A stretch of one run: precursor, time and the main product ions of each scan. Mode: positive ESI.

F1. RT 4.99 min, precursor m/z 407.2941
95.085	83
107.085	46
119.086	55
121.101	44
145.101	57
173.133	42
187.148	55
335.237	45
353.247	82
407.291	100

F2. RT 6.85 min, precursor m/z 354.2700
63.887	5
146.153	5
152.121	6
179.083	6
313.927	6
337.257	6
354.270	100

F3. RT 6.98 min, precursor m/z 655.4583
53.924	5
90.993	6
132.049	5
238.186	6
326.893	7
335.166	22
337.182	100
343.957	6
355.193	47

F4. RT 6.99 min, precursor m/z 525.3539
65.924	5
83.883	5
84.081	25
390.234	6
525.354	100

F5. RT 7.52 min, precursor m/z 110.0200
67.055	15
72.937	11
81.070	4
87.004	100
96.009	10

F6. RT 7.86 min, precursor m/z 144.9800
62.929	19
103.955	14
121.966	100
144.982	4

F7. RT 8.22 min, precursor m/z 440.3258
62.024	6
153.117	7
158.034	12
250.940	6
270.034	8
389.981	7
440.327	100

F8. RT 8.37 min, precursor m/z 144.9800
62.929	19
103.956	13
121.966	100
144.982	3

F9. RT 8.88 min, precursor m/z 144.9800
62.929	19
103.956	14
121.966	100
144.982	4

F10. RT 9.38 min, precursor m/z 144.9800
62.929	18
103.956	12
121.966	100
144.982	4

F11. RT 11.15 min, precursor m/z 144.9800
62.929	23
103.956	12
121.966	100

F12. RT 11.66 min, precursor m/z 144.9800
62.929	19
103.956	15
120.966	4
121.966	100

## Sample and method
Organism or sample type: Mus musculus
Mass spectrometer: Q Exactive
Study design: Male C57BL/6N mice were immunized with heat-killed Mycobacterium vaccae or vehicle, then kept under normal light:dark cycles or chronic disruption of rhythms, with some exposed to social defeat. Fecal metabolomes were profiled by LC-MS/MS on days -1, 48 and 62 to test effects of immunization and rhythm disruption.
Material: feces
Setting: normal light:dark cycle
Treatment: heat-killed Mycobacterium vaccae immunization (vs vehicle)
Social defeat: SHC
Time: day 62
Strain: C57BL/6N
Latitude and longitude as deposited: 40.10 N, 107.25 W
Method: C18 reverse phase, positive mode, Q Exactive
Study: ONR Primary - Stool
Accession: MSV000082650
